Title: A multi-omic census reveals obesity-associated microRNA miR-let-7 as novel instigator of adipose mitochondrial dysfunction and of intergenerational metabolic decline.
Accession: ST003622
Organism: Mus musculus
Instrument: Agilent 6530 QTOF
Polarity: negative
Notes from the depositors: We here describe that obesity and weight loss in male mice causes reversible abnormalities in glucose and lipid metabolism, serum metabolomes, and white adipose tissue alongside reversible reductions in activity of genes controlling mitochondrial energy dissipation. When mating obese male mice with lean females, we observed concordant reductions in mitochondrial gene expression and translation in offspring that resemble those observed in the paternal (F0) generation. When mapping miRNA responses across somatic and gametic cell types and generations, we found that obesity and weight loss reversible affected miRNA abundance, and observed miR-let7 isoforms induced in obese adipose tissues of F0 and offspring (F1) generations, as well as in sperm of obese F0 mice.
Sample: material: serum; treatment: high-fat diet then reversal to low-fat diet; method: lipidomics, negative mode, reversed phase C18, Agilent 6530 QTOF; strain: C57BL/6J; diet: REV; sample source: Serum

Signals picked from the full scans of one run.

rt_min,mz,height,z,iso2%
0.14,113.072,2.7e3,-,-
0.14,179.055,1.8e3,-,-
0.15,291.006,1.7e3,-,-
0.16,225.002,2.8e3,-,-
0.16,217.122,2.2e3,-,-
0.16,195.081,1.3e3,-,-
0.19,216.937,1.5e3,-,-
0.19,171.095,1.1e3,-,-
0.19,377.090,1.1e3,-,-
0.20,283.033,1.3e3,-,-
0.21,113.072,2.6e3,-,-
0.21,253.030,1.3e3,-,-
0.22,456.993,1.6e3,-,-
0.22,489.277,1.5e3,-,-
0.23,456.998,1.7e3,-,-
0.23,197.048,1.5e3,-,-
0.24,403.121,1.2e3,-,-
0.26,221.013,1.4e3,-,-
0.28,283.264,1.7e3,-,-
0.28,415.304,1.5e3,-,-
0.28,301.003,1.1e3,-,-
0.30,1040.038,1.9e3,-,-
0.30,204.970,1.9e3,-,-
0.45,1037.987,1.4e3,-,-
0.62,982.989,2.7e3,-,-
0.75,1040.036,3.2e3,-,-
0.75,1336.757,2.6e3,-,-
0.76,456.995,1.8e3,-,-
0.76,279.233,1.5e3,-,-
0.76,314.981,1.2e3,-,-
0.77,421.158,2.3e3,-,-
0.77,563.332,2.3e3,-,-
0.77,134.865,1.9e3,-,-
0.77,939.584,1.9e3,1,-
0.77,311.167,1.3e3,-,-
0.77,651.382,1.2e3,-,-
0.78,871.516,2.5e3,1,46
0.78,453.286,1.8e3,-,-
0.78,447.236,1.7e3,-,-
0.78,219.006,1.5e3,-,-
0.78,373.166,1.5e3,-,-
0.78,132.867,1.3e3,-,-
0.78,386.236,1.2e3,-,-
0.78,202.030,1.2e3,-,-
0.78,456.219,1.2e3,-,-
0.79,276.993,2.1e3,-,-
0.79,292.029,1.7e3,-,-
0.79,305.212,1.6e3,-,-
0.79,311.173,1.3e3,-,-
0.79,502.297,1.3e3,-,-
0.79,256.235,1.2e3,-,-
0.79,455.285,1.1e3,-,-
0.80,501.300,2.6e3,-,-
0.80,269.212,2.1e3,-,-
0.80,620.299,2.0e3,-,-
0.80,253.031,1.8e3,-,-
0.80,403.207,1.7e3,-,-
0.80,821.482,1.6e3,1,-
0.80,155.006,1.5e3,-,-
0.80,227.201,1.5e3,-,-
0.80,138.020,1.4e3,-,-
0.80,608.319,1.3e3,-,-
0.80,257.174,1.3e3,-,-
0.81,293.050,2.9e3,-,-
0.81,374.993,2.7e3,-,-
0.81,300.010,1.7e3,-,-
0.81,197.051,1.7e3,-,-
0.81,698.314,1.3e3,-,-
0.81,686.324,1.2e3,-,-
0.81,407.190,1.1e3,-,-
0.81,224.023,2.4e3,-,-
0.81,217.121,2.3e3,-,-
0.81,421.240,2.0e3,-,-
0.81,221.018,1.8e3,-,-
0.81,283.034,1.6e3,-,-
0.81,150.999,1.5e3,-,-
0.81,209.004,1.5e3,-,-
0.81,377.223,1.4e3,-,-
0.81,475.212,1.4e3,-,-
0.81,621.310,1.4e3,-,-
0.81,433.219,1.3e3,-,-
0.82,405.190,2.5e3,-,-
0.82,276.991,2.1e3,-,-
0.82,283.261,1.8e3,-,-
0.82,101.002,1.7e3,-,-
0.82,622.303,1.1e3,-,-
0.83,733.441,1.7e3,1,-
0.83,291.011,1.5e3,-,-
0.83,401.134,1.4e3,-,-
0.83,777.467,1.3e3,1,-
0.83,415.305,1.3e3,-,-
0.84,499.328,1.4e3,-,-
0.86,1186.149,2.2e3,-,-
0.86,337.207,2.6e3,-,-
0.87,1051.946,2.1e3,-,-
0.87,689.407,1.5e3,-,-
0.87,1198.184,1.5e3,-,-
0.88,353.204,2.1e3,-,-
0.88,1212.201,1.2e3,-,-
0.89,183.138,2.7e3,-,-
